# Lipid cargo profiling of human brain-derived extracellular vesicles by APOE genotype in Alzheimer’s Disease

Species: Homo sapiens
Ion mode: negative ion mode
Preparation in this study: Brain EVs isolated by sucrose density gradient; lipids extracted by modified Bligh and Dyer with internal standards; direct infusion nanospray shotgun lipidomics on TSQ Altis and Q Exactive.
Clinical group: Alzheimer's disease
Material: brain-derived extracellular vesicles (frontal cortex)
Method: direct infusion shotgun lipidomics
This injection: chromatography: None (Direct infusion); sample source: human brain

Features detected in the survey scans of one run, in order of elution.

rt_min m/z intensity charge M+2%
2.96 756.519 5.8e4 - -
2.96 727.493 5.8e4 - -
2.96 733.491 5.5e4 - -
2.96 888.852 5.4e4 - -
2.96 769.519 5.0e4 - -
2.96 779.521 4.5e4 - -
2.96 620.357 4.0e4 - -
2.97 959.871 2.7e4 - -
2.98 835.628 1.7e5 - -
2.98 866.593 1.4e5 - -
2.98 725.478 1.3e5 - -
2.98 775.534 1.2e5 - -
2.98 653.493 1.1e5 - -
2.98 819.520 8.5e4 - -
2.98 934.540 7.0e4 - -
2.98 765.527 6.2e4 - -
2.98 875.613 6.1e4 - -
2.98 736.487 6.1e4 - -
2.98 677.492 5.9e4 - -
2.98 822.634 5.8e4 - -
2.98 828.539 5.5e4 - -
2.98 668.379 5.3e4 - -
2.98 850.524 5.3e4 - -
2.98 657.505 5.2e4 - -
2.98 650.368 5.2e4 - -
2.98 799.566 5.1e4 - -
2.98 608.321 5.0e4 - -
2.98 682.509 4.9e4 - -
2.98 968.832 4.6e4 - -
2.98 570.466 4.3e4 - -
2.99 865.656 1.8e5 - -
2.99 801.549 1.7e5 - -
2.99 693.472 1.7e5 - -
2.99 768.516 1.7e5 - -
2.99 656.577 1.6e5 1 -
2.99 803.565 1.6e5 - -
2.99 852.506 1.5e5 - -
2.99 902.607 1.5e5 - -
2.99 780.534 1.4e5 - -
2.99 684.607 1.3e5 1 -
2.99 868.952 1.2e5 - -
2.99 627.477 1.1e5 - -
2.99 777.566 1.0e5 - -
2.99 894.626 9.9e4 - -
2.99 862.610 9.7e4 - -
2.99 858.626 9.4e4 - -
2.99 814.526 9.0e4 - -
2.99 763.570 8.9e4 - -
2.99 784.515 8.8e4 - -
2.99 930.636 8.7e4 - -
2.99 764.559 8.4e4 - -
2.99 826.491 8.2e4 - -
2.99 796.515 7.4e4 - -
2.99 820.515 7.3e4 - -
2.99 780.570 7.3e4 - -
2.99 914.586 7.3e4 - -
2.99 670.592 7.3e4 - -
2.99 854.502 7.0e4 - -
2.99 788.976 6.4e4 - -
2.99 860.596 6.4e4 - -
2.99 830.555 5.8e4 - -
2.99 881.521 5.3e4 - -
3.00 786.568 1.3e5 - -
3.00 888.565 1.2e5 - -
3.00 711.982 1.2e5 - -
3.00 859.536 1.1e5 1 -
3.00 849.663 1.1e5 - -
3.00 822.530 1.0e5 - -
3.00 901.547 8.5e4 - -
3.00 949.530 8.4e4 - -
3.00 843.597 8.4e4 - -
3.00 795.520 8.3e4 - -
3.00 832.645 8.2e4 - -
3.00 803.528 8.1e4 - -
3.00 935.671 7.5e4 - -
3.00 751.530 7.1e4 - -
3.00 812.582 6.9e4 - -
3.00 592.363 6.9e4 - -
3.00 796.600 6.8e4 - -
3.00 901.629 6.7e4 - -
3.00 974.791 6.4e4 - -
3.00 634.337 6.4e4 - -
3.00 870.515 6.3e4 - -
3.00 810.946 6.3e4 - -
3.00 632.493 6.0e4 - -
3.00 727.475 6.0e4 - -
3.00 627.532 5.6e4 - -
3.00 943.806 5.6e4 - -
3.00 819.553 4.9e4 - -
3.04 850.649 8.5e4 - -
3.04 847.663 6.6e4 - -
3.04 826.560 6.4e4 - -
3.04 779.521 5.9e4 - -
3.04 746.510 5.8e4 - -
3.04 859.629 3.9e4 - -
3.05 942.810 8.8e4 - -
3.06 682.508 4.1e4 - -
3.07 741.992 5.2e4 - -
3.07 628.480 4.8e4 - -
3.07 591.952 4.8e4 - -
3.07 835.648 3.6e4 - -
3.08 760.950 1.3e5 - -
3.08 834.566 1.1e5 - -
3.08 769.519 7.6e4 - -
3.08 853.580 7.5e4 - -
3.08 922.658 7.3e4 - -
3.08 919.839 6.6e4 - -
3.08 880.499 6.2e4 - -
3.08 888.852 6.1e4 - -
3.08 660.956 5.7e4 - -
3.08 808.512 5.6e4 - -
3.08 729.564 5.5e4 - -
3.08 659.539 5.3e4 - -
3.08 710.951 4.5e4 - -
3.08 664.348 4.4e4 - -
3.08 661.548 4.1e4 - -
3.09 595.388 4.3e4 - -
3.09 760.443 3.7e4 - -
3.09 975.836 3.5e4 - -
3.11 739.511 1.2e5 - -
3.11 578.276 6.8e4 - -
3.11 562.588 6.1e4 - -
3.11 837.624 5.2e4 - -
3.11 841.935 5.1e4 - -
3.11 704.962 4.6e4 - -
3.17 840.533 6.7e4 - -
3.17 790.538 6.2e4 - -
3.17 901.547 5.7e4 - -
3.17 566.954 4.9e4 - -
3.17 726.482 4.7e4 - -
3.17 949.530 4.3e4 - -
3.18 779.581 7.6e4 - -
3.18 701.495 4.9e4 2 -
3.18 676.444 4.7e4 - -
3.18 606.890 3.4e4 - -
3.18 827.521 3.4e4 - -
3.20 740.525 5.4e4 - -
3.20 878.667 4.6e4 - -
3.20 661.547 4.4e4 - -
3.21 708.939 5.7e4 - -
3.21 786.932 4.3e4 - -
3.23 888.852 2.8e4 - -
3.24 804.939 5.2e4 - -
3.24 560.455 1.2e5 - -
3.24 650.944 4.6e4 - -
3.25 809.517 1.8e5 - -
3.25 625.944 1.7e5 - -
3.25 914.640 1.7e5 - -
3.25 902.607 1.7e5 - -
3.25 905.659 1.7e5 - -
3.25 863.640 1.7e5 - -
3.25 931.520 1.6e5 1 -
3.25 991.919 1.6e5 - -
3.25 801.548 1.6e5 - -
3.25 850.638 1.6e5 - -
3.25 640.347 1.6e5 - -
3.25 926.428 1.5e5 - -
3.25 808.528 1.5e5 - -
3.25 711.479 1.5e5 - -
3.25 758.935 1.5e5 - -
3.25 866.593 1.5e5 1 -
3.25 691.946 1.5e5 - -
3.25 913.583 1.4e5 1 -
3.25 586.316 1.4e5 - -
3.25 584.952 1.4e5 - -
3.25 737.494 1.4e5 - -
3.25 608.953 1.4e5 - -
3.25 660.449 1.4e5 - -
3.25 776.558 1.4e5 - -
3.25 891.927 1.4e5 - -
3.25 874.609 1.4e5 - -
3.25 626.529 1.3e5 - -
3.25 954.929 1.3e5 - -
3.25 738.504 1.3e5 - -
3.25 743.442 1.3e5 - -
3.25 934.666 1.3e5 - -
3.25 933.537 1.3e5 1 -
3.25 832.551 1.3e5 1 -
3.25 776.438 1.3e5 2 -
3.25 793.439 1.3e5 - -
3.25 960.937 1.2e5 - -
3.25 726.441 1.2e5 - -
3.25 843.436 1.2e5 - -
3.25 826.435 1.2e5 - -
3.25 759.538 1.2e5 - -
3.25 658.951 1.2e5 - -
3.25 976.426 1.2e5 - -
3.25 590.952 1.1e5 - -
3.25 973.785 1.1e5 - -
3.25 767.543 1.1e5 - -
3.25 580.964 1.1e5 - -
3.25 745.559 1.1e5 - -
3.25 941.924 1.1e5 - -
3.25 974.924 1.1e5 - -
3.25 710.447 1.1e5 - -
3.25 754.539 1.1e5 - -
3.25 852.577 1.1e5 - -
3.25 893.432 1.1e5 - -
3.25 841.934 1.0e5 - -
3.25 772.552 1.0e5 - -
3.25 741.944 1.0e5 - -
3.25 769.505 1.0e5 - -
3.25 575.482 1.0e5 - -
3.25 676.443 9.9e4 - -
3.25 708.948 9.9e4 - -
3.25 701.495 9.8e4 - -
3.25 760.443 9.7e4 - -
3.25 780.570 9.7e4 - -
3.25 567.951 9.7e4 - -
3.25 892.646 9.6e4 - -
3.25 556.318 9.3e4 - -
3.25 818.532 9.3e4 - -
3.25 842.628 9.3e4 - -
3.25 807.553 9.3e4 - -
3.25 943.429 9.2e4 - -
3.25 680.958 9.1e4 - -
3.25 575.958 9.1e4 - -
3.25 717.942 9.0e4 - -
3.25 667.945 8.9e4 - -
3.25 634.949 8.9e4 - -
3.25 804.541 8.8e4 - -
3.25 723.480 8.6e4 - -
3.25 591.952 8.5e4 - -
3.25 588.957 8.4e4 - -
3.25 653.493 8.3e4 - -
3.25 856.932 8.1e4 - -
3.25 809.433 8.0e4 - -
3.25 700.486 7.9e4 - -
3.25 596.357 7.8e4 - -
3.25 721.504 7.7e4 - -
3.25 992.421 7.7e4 - -
3.25 830.520 7.7e4 - -
3.25 604.951 7.4e4 - -
3.25 784.514 7.3e4 - -
3.25 752.561 7.2e4 - -
3.25 709.441 7.0e4 - -
3.25 704.945 7.0e4 - -
3.25 754.577 7.0e4 - -
3.25 990.926 7.0e4 - -
3.25 874.932 6.9e4 - -
3.25 619.918 6.9e4 - -
3.25 781.537 6.8e4 - -
3.25 788.976 6.8e4 - -
3.25 558.284 6.7e4 - -
3.25 832.645 6.6e4 - -
3.25 888.938 6.6e4 - -
3.25 956.925 6.5e4 - -
3.25 871.952 6.5e4 - -
3.25 767.939 6.4e4 - -
3.25 634.337 6.3e4 - -
3.25 971.946 6.3e4 - -
3.25 859.430 6.1e4 - -
3.26 854.936 1.5e5 - -
3.26 720.941 1.4e5 - -
3.26 554.954 1.3e5 - -
3.26 620.946 9.0e4 - -
3.26 770.937 6.7e4 - -
3.26 957.925 6.5e4 - -
3.26 817.936 5.2e4 - -
3.26 626.446 4.6e4 - -
3.26 811.899 4.5e4 - -
3.26 911.893 3.8e4 - -
3.27 820.951 3.2e4 - -
3.29 562.588 4.7e4 - -
3.30 678.909 5.2e4 - -
3.30 750.938 4.1e4 - -
3.30 734.943 3.5e4 - -
3.30 993.426 3.4e4 - -
3.30 601.953 3.1e4 - -
3.31 769.519 3.1e4 - -
3.31 836.848 2.8e4 - -
3.31 574.958 3.9e4 - -
3.31 708.938 3.8e4 - -
3.31 752.850 3.0e4 - -
3.32 810.440 5.1e4 - -
3.32 833.554 5.0e4 - -
3.32 748.501 4.9e4 - -
3.32 850.559 4.7e4 - -
3.32 812.509 4.3e4 - -
3.32 594.342 3.6e4 - -
3.32 847.663 3.5e4 - -
3.32 700.941 3.0e4 - -
3.35 756.938 4.7e4 - -
3.35 860.437 3.7e4 - -
3.35 645.913 3.4e4 - -
3.38 726.481 4.5e4 - -
3.38 659.539 3.8e4 - -
3.38 786.932 3.7e4 - -
3.38 808.565 3.1e4 - -
3.38 920.926 1.6e5 - -
3.38 739.534 1.0e5 - -
3.38 780.952 9.4e4 - -
3.38 890.933 7.7e4 - -
3.38 749.534 6.7e4 - -
3.38 934.539 6.2e4 - -
3.38 959.870 6.1e4 - -
3.38 818.583 6.1e4 - -
3.38 752.561 5.8e4 - -
3.38 834.566 5.8e4 - -
3.38 807.503 5.5e4 - -
3.38 627.532 5.4e4 - -
3.38 903.610 5.3e4 - -
3.38 810.946 5.2e4 - -
3.38 837.583 5.1e4 - -
3.38 840.534 4.9e4 - -
3.38 599.321 4.8e4 - -
3.38 832.645 4.7e4 - -
3.38 660.555 4.6e4 - -
3.38 823.565 4.6e4 - -
3.38 952.933 4.5e4 - -
3.38 754.517 4.4e4 - -
3.38 562.315 4.2e4 - -
3.38 729.564 4.1e4 - -
3.38 949.530 4.1e4 - -
3.38 915.644 4.1e4 - -
3.38 935.671 3.8e4 - -
3.39 986.918 9.4e4 - -
3.39 846.503 4.4e4 - -
3.39 769.572 3.3e4 - -
3.40 848.654 9.3e4 - -
3.40 560.591 6.5e4 - -
3.40 790.538 5.5e4 - -
3.40 820.514 5.4e4 - -
3.40 703.521 4.3e4 - -
3.40 914.586 4.1e4 - -
3.40 566.954 3.8e4 - -
3.40 782.532 3.5e4 - -
3.40 961.889 3.4e4 - -
3.45 684.946 6.4e4 - -
3.45 911.893 4.0e4 - -
3.47 849.550 1.7e5 - -
3.47 806.549 1.6e5 - -
3.47 862.556 1.5e5 - -
3.47 844.564 1.2e5 - -
3.47 791.941 1.2e5 - -
3.47 767.544 1.2e5 - -
3.47 749.536 1.1e5 - -
3.47 556.318 1.0e5 - -
3.47 715.005 9.9e4 - -
3.47 847.554 9.8e4 - -
3.47 617.949 9.7e4 - -
3.47 822.531 9.6e4 1 -
3.47 777.567 9.3e4 - -
3.47 900.626 9.3e4 - -
3.47 754.540 8.9e4 - -
3.47 701.496 8.6e4 2 -
3.47 792.555 8.4e4 - -
3.47 924.930 8.3e4 - -
3.47 724.946 7.5e4 - -
3.47 619.919 7.0e4 - -
3.47 678.910 6.8e4 - -
3.47 834.566 6.8e4 - -
3.47 594.380 6.8e4 - -
3.47 628.913 6.8e4 - -
3.47 754.578 6.1e4 - -
3.47 592.363 6.0e4 - -
3.47 582.285 6.0e4 - -
3.47 699.982 6.0e4 - -
3.47 784.516 5.9e4 - -
3.47 949.532 5.8e4 - -
3.47 700.990 5.8e4 - -
3.47 903.610 5.8e4 - -
3.47 809.434 5.7e4 - -
3.47 804.542 5.7e4 - -
3.47 734.943 5.6e4 - -
3.47 760.552 5.6e4 - -
3.47 811.900 5.6e4 - -
3.47 727.476 5.6e4 - -
3.47 694.477 5.6e4 - -
3.47 752.560 5.5e4 - -
3.47 601.461 5.4e4 - -
3.47 778.903 5.1e4 - -
3.47 832.645 5.0e4 - -
3.47 767.940 5.0e4 - -
3.47 756.519 4.9e4 - -
3.47 622.373 4.8e4 - -
3.47 817.937 4.8e4 - -
3.48 708.939 7.9e4 - -
3.50 668.577 5.3e4 - -
3.50 704.962 3.5e4 - -
3.52 884.540 1.4e5 - -
3.52 825.580 1.2e5 - -
3.52 711.480 1.0e5 - -
3.52 654.561 7.4e4 - -
3.52 699.479 7.4e4 - -
3.52 882.515 7.2e4 - -
3.52 861.663 6.8e4 - -
3.52 930.636 6.5e4 - -
3.52 748.502 5.9e4 - -
3.52 833.554 5.9e4 - -
3.52 914.586 5.8e4 - -
3.52 850.560 5.8e4 - -
3.52 599.321 5.4e4 - -
3.52 643.555 5.2e4 - -
3.52 959.870 5.1e4 - -
3.52 926.875 4.1e4 - -
3.52 810.947 4.0e4 - -
3.53 737.998 8.9e4 - -
3.53 818.550 7.6e4 - -
3.53 741.505 7.2e4 - -
